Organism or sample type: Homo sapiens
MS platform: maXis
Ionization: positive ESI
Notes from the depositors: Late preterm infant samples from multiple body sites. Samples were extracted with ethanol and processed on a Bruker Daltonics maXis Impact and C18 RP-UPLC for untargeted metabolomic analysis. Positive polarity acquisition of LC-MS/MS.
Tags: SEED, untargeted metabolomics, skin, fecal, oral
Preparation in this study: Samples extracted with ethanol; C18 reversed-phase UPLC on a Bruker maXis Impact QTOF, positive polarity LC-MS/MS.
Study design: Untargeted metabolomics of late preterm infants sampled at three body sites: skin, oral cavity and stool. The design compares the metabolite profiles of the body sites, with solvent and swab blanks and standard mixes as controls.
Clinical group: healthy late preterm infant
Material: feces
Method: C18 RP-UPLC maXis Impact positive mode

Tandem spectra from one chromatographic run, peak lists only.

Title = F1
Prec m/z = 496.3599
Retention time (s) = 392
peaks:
86.100;60 104.111;242
125.005;69 184.080;999
185.083;65 313.286;47
496.359;159

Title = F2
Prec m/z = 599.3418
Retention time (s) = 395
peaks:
98.989;51 105.038;47
135.121;46 155.016;146
163.080;59 173.029;65
261.119;283 265.261;43
339.303;999 340.307;218
341.311;51 365.151;488
366.151;45 407.076;41

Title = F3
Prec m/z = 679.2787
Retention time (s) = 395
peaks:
337.118;999 338.121;204
365.150;593 366.154;124

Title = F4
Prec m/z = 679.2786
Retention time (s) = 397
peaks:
337.118;999 338.122;188
365.150;608 366.155;130

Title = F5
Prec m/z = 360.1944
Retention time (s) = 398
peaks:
105.038;959 106.039;73
163.081;999 164.085;115
197.021;51

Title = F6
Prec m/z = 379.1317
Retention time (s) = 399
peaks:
105.037;694 163.081;999
164.084;116 197.018;107
215.029;54 379.136;47

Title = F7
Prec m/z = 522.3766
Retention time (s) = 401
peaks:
86.101;52 104.111;206
125.005;55 184.081;999
185.083;54 339.302;49
504.365;44 522.378;209

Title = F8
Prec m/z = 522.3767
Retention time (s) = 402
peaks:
104.111;219 125.005;56
184.080;999 185.083;53
504.366;44 522.376;217

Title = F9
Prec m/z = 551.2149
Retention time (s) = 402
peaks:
105.036;102 149.065;999
150.067;114 193.093;61

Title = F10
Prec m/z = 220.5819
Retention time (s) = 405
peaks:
56.970;51 77.042;92
95.052;127 105.038;724
106.042;60 117.006;50
150.990;185 160.999;171
169.002;77 179.009;290
197.021;630 215.032;999
216.037;73

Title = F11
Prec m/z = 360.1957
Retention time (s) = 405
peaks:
105.038;949 106.041;54
163.082;999 164.085;76
197.020;70 215.031;133

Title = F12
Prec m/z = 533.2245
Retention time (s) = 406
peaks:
105.038;862 106.041;72
163.082;999 164.085;108
179.010;52 197.020;91
215.032;144 240.101;46
301.122;300 341.084;43
362.144;792 363.146;94
381.119;136 399.128;501
400.131;112 503.160;721
504.163;232 505.165;57
521.171;299 522.174;121

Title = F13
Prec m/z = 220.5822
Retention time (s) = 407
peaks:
77.042;102 95.053;158
105.038;986 106.045;53
150.990;239 151.991;45
160.999;152 169.002;147
179.011;293 193.025;44
197.020;761 198.020;49
212.995;41 215.032;999
216.035;68

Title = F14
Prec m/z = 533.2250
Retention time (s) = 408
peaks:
105.038;814 106.042;78
149.065;85 163.082;999
164.086;111 179.008;55
197.022;87 209.074;62
215.031;136 240.102;41
301.123;348 319.061;68
362.144;738 363.147;112
381.119;128 399.130;504
400.134;135 503.160;831
504.165;272 505.164;59
521.170;264 522.175;89

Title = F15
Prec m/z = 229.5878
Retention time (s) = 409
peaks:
77.044;63 95.052;99
105.038;591 160.998;140
179.008;252 197.020;525
215.032;999 216.034;77

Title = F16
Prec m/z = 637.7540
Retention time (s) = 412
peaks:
87.049;225 89.063;718
121.070;265 124.082;150
131.075;120 133.091;853
144.084;580 165.098;182
166.097;183 175.105;144
177.119;610 188.114;251
196.112;119 210.126;121
221.147;264 247.218;585
291.245;464 319.206;165
337.121;486 337.219;999
338.218;170 355.231;245
356.237;140 365.148;197
407.214;285 451.247;351
495.283;229 539.304;127

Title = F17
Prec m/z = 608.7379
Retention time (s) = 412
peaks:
89.063;599 121.069;350
124.085;205 133.091;999
144.082;389 147.086;133
165.095;189 166.098;258
177.119;664 178.124;113
188.110;159 210.124;177
221.147;159 247.215;490
267.174;112 291.244;203
363.193;167 365.150;195
407.222;457 451.252;543
495.275;205 539.303;209
605.453;230 606.457;146

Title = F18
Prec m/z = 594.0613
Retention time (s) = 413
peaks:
80.058;137 89.064;847
102.072;202 121.069;521
124.085;216 133.091;999
144.084;472 149.105;135
165.097;137 166.097;192
177.119;746 188.112;203
210.128;158 221.147;317
247.216;585 291.246;352
363.196;268 407.223;446
408.222;131 451.252;476
495.274;451

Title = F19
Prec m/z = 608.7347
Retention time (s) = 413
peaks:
85.103;136 87.048;109
89.064;585 102.072;159
121.069;449 133.091;999
134.095;121 144.083;467
165.095;135 166.097;421
177.119;486 188.109;256
221.147;129 247.217;576
291.243;288 363.192;219
365.150;116 407.218;341
451.248;453 452.253;116
495.274;365 605.446;285
606.455;140

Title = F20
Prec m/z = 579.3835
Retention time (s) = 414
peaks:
87.048;168 89.064;889
102.070;230 121.068;414
124.086;176 133.091;999
144.083;468 147.086;260
165.099;195 166.096;481
177.120;643 188.112;157
221.148;222 247.215;711
291.242;289 365.146;209
366.153;281 407.225;465
451.250;352 452.248;163
495.277;451 539.302;204
569.334;196

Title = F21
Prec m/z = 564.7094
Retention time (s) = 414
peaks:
89.063;750 102.071;198
121.068;519 124.086;210
133.091;999 135.087;161
144.083;290 146.100;159
147.084;171 165.096;250
166.098;163 177.120;627
247.215;669 248.218;194
291.245;334 407.221;602
451.250;514 495.277;300
561.422;294 561.509;291
562.422;203 562.515;226

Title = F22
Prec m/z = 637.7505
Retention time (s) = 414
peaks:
89.064;327 102.072;70
121.069;200 124.086;63
133.090;480 144.080;140
166.096;95 175.104;82
177.119;215 199.102;63
221.148;75 247.217;318
251.087;107 291.245;171
292.248;62 319.207;122
337.119;340 337.219;999
338.121;71 338.225;187
355.228;446 363.196;97
365.146;85 407.219;158
451.250;215 495.278;138
595.711;63 636.051;81

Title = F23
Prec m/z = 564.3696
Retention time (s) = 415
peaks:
71.089;135 85.105;164
89.064;698 102.072;201
121.070;521 131.076;139
133.091;999 144.082;330
146.100;140 147.086;275
165.097;153 166.098;324
177.120;513 188.112;142
210.126;135 247.215;674
251.090;142 291.246;271
363.192;268 407.222;380
408.223;145 451.252;433
495.275;412 561.424;579
562.419;240

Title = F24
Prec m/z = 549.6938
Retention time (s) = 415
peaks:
89.063;794 102.072;202
121.068;432 124.086;261
133.091;999 144.083;400
147.085;255 165.099;169
166.098;290 177.120;692
247.215;546 291.245;181
337.119;443 337.219;171
338.124;227 363.190;273
407.221;565 451.249;611
452.258;197 495.276;323

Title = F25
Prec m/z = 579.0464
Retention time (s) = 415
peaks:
85.106;275 89.064;741
102.071;190 121.068;439
124.086;185 133.091;999
144.082;272 165.097;470
166.096;217 177.118;644
188.110;224 210.125;233
247.215;574 248.217;143
251.090;221 291.245;314
363.192;237 365.158;177
366.157;190 407.222;536
451.249;557 495.275;339
539.308;173 569.338;150

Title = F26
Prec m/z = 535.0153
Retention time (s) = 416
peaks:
71.089;176 85.106;161
87.046;164 89.063;832
121.070;487 133.091;999
144.082;311 147.085;255
165.099;237 166.098;194
177.120;840 210.125;163
247.217;621 251.090;332
277.108;161 291.244;301
363.191;174 407.219;427
408.229;176 451.248;558
495.277;470

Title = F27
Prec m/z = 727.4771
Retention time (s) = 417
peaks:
85.105;14 87.048;19
89.064;49 102.072;13
121.069;26 124.085;14
133.092;146 144.084;44
147.087;23 149.104;15
155.106;11 165.098;20
166.097;38 177.121;67
188.112;20 210.128;17
221.149;23 247.216;104
248.223;14 291.244;61
363.193;14 407.222;36
451.253;43 495.281;25
724.461;67 724.968;56
725.474;36 727.470;999

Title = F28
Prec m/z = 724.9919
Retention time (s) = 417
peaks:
85.106;115 87.049;97
89.064;464 121.071;230
124.085;156 131.076;75
133.092;999 144.083;340
147.087;139 155.107;98
165.098;178 166.099;257
175.105;84 177.120;546
188.111;159 209.127;84
210.127;115 221.147;159
247.216;649 248.221;110
291.245;494 292.251;109
363.193;103 365.154;84
407.224;263 451.250;250
452.253;72 495.279;145

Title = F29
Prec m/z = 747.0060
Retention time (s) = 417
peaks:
85.105;116 87.048;101
89.064;460 102.072;78
117.095;93 121.070;179
131.075;103 133.091;999
144.084;352 147.088;147
149.102;128 155.106;91
165.099;207 166.098;272
177.119;415 188.111;199
209.127;94 210.128;120
221.145;179 247.217;539
248.221;114 291.245;525
292.250;84 363.193;78
407.223;180 451.251;207
452.253;86 495.276;141

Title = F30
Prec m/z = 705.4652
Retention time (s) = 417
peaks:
85.106;18 89.064;62
102.072;18 121.071;28
124.086;15 133.092;109
144.084;47 147.087;24
165.099;21 166.098;39
177.120;55 188.111;15
210.127;17 221.147;25
247.217;84 248.222;20
291.246;57 292.248;20
363.193;13 365.152;197
366.159;33 407.224;41
451.250;37 495.278;28
702.447;76 702.948;69
703.453;28 705.456;999

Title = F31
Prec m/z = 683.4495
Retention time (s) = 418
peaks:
89.064;59 102.072;18
121.070;38 124.087;13
133.092;101 144.084;46
147.088;20 165.099;24
166.098;40 177.120;46
188.112;22 210.128;13
221.150;15 247.217;80
248.220;15 291.246;52
337.119;28 338.124;29
365.154;64 366.157;67
367.160;13 407.224;36
451.251;33 495.281;24
680.435;86 680.938;68
681.440;36 683.445;999

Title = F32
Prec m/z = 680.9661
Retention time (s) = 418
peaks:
89.064;188 121.071;82
124.087;44 133.092;302
144.084;97 147.087;68
165.098;63 166.099;68
177.121;177 221.150;49
247.217;238 291.247;171
337.122;436 338.124;89
365.154;999 366.156;224
367.162;45 407.223;82
451.252;83 495.280;44

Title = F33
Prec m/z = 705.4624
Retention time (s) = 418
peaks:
85.105;13 87.049;13
89.065;67 121.071;32
124.087;19 133.092;109
144.084;39 147.088;15
163.121;11 165.099;24
166.099;42 177.120;52
188.112;18 221.150;20
232.141;12 247.219;80
248.220;18 291.247;54
292.249;11 365.154;158
366.158;36 407.224;31
451.254;44 495.278;21
702.451;72 702.953;49
703.457;30 705.459;999

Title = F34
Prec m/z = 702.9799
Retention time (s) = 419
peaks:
89.064;687 102.074;118
121.070;287 124.087;154
133.091;999 144.084;401
147.088;243 149.102;130
165.099;257 166.099;350
175.103;134 177.121;553
188.113;235 209.127;134
210.128;118 221.149;235
232.141;129 247.218;690
248.222;205 273.234;140
291.246;623 292.251;137
363.195;140 365.154;987
407.076;120 407.225;233
451.255;331 495.280;218

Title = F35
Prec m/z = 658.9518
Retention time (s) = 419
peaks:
85.105;136 87.049;116
89.064;585 102.073;115
121.071;355 124.087;117
133.093;999 134.097;81
135.087;85 144.084;338
147.087;195 149.103;123
165.099;203 166.098;196
175.105;77 177.121;600
188.113;205 210.130;96
221.149;146 247.219;717
248.221;150 291.246;402
292.251;108 363.199;98
407.225;266 451.250;265
452.256;95 495.282;179

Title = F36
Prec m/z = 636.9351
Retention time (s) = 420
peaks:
85.107;123 87.049;135
89.064;597 102.072;92
117.096;84 121.070;392
124.086;112 133.092;999
144.083;447 147.088;188
149.101;118 155.106;87
163.119;85 165.099;265
166.099;212 177.121;520
188.111;139 210.124;88
221.148;151 247.218;631
248.221;112 291.246;416
292.247;105 363.194;94
407.222;278 451.254;207
452.254;84 495.278;125

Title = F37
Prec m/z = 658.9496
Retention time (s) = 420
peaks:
87.048;85 89.065;570
102.072;97 121.071;205
124.087;101 131.076;82
133.092;999 144.083;400
146.101;123 147.088;140
149.103;103 165.100;162
166.097;216 177.119;532
188.113;112 210.127;111
221.147;148 247.217;733
248.218;112 273.231;87
291.247;497 363.199;111
407.225;241 408.229;92
451.252;271 452.255;111
495.281;214 539.311;115

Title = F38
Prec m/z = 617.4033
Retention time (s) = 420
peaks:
85.106;12 89.064;57
121.071;40 133.092;83
144.083;31 147.086;14
165.098;17 166.098;21
177.120;37 188.112;13
210.128;14 221.149;11
247.217;68 248.217;11
291.245;34 337.119;21
363.195;13 407.226;25
451.248;32 478.009;15
495.276;28 539.311;11
540.030;39 558.039;17
614.391;118 614.894;74
615.395;48 617.400;999

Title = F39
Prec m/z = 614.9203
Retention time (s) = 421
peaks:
80.058;99 85.105;173
89.063;634 102.074;207
121.070;472 122.071;92
124.086;116 133.092;999
135.087;99 144.084;446
147.088;181 149.103;118
155.107;97 165.098;284
166.097;185 177.120;487
188.113;213 210.126;149
221.147;138 247.217;796
248.219;114 291.244;501
337.121;245 363.194;129
407.224;374 451.252;279
452.259;113 495.279;282

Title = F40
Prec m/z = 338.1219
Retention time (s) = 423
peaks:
105.040;242 197.021;387
215.029;240 338.125;999

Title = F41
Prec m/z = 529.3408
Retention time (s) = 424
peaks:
89.064;63 121.070;75
133.091;69 149.100;32
165.095;45 177.120;56
189.111;27 218.109;31
233.079;28 247.217;65
248.218;27 291.246;36
341.318;26 363.189;30
407.217;70 451.259;25
495.284;36 526.329;135
526.834;97 527.335;121
529.340;999

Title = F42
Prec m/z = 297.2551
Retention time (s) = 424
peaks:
79.061;50 81.073;121
93.073;97 95.090;253
109.107;106 121.105;74
135.122;65 141.133;80
151.155;87 169.128;155
169.165;325 179.009;96
183.145;999 184.150;113
197.020;58 215.031;188
251.246;105

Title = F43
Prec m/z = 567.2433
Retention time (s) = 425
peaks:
89.062;66 121.069;40
133.092;87 144.083;27
177.120;33 188.109;26
221.151;27 233.085;50
251.128;32 291.246;39
347.125;194 407.222;42
445.202;131 446.203;25
451.245;60 495.270;37
564.381;57 565.351;27
567.242;999

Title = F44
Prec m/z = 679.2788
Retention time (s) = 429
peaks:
133.090;44 337.119;488
338.120;105 365.151;999
366.156;236

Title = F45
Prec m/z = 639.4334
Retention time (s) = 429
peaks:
89.065;28 121.072;23
133.091;46 149.065;22
247.216;21 337.120;27
365.159;18 407.229;26
451.244;22 615.396;20
636.407;38 637.405;25
639.433;999

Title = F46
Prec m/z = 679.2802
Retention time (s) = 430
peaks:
337.118;505 338.123;85
365.150;999 366.156;259

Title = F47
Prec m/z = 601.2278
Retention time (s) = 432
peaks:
89.061;10 133.091;14
166.098;11 177.120;11
233.087;181 234.093;17
337.117;13 341.317;23
365.148;25 381.110;240
382.115;47 383.113;12
479.188;65 480.186;23
599.382;20 601.229;999

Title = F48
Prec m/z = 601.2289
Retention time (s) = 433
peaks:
89.063;18 105.038;15
133.092;21 149.067;15
163.081;10 233.087;174
234.089;39 261.121;17
261.229;11 341.319;26
365.146;21 381.110;245
382.113;36 383.113;11
415.277;13 479.189;102
480.191;44 599.373;12
601.229;999

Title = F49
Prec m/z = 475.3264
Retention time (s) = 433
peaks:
89.062;58 133.088;54
177.117;96 251.093;54
472.319;381 472.819;287
473.367;440 475.327;999

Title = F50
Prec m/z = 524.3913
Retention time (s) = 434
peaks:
85.105;49 89.061;71
104.111;175 133.089;143
155.018;45 184.081;999
258.115;47 341.318;429
342.324;69 354.316;58
509.429;42 521.327;47
524.392;199

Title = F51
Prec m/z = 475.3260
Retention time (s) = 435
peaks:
472.319;129 472.816;129
473.364;999 475.323;560
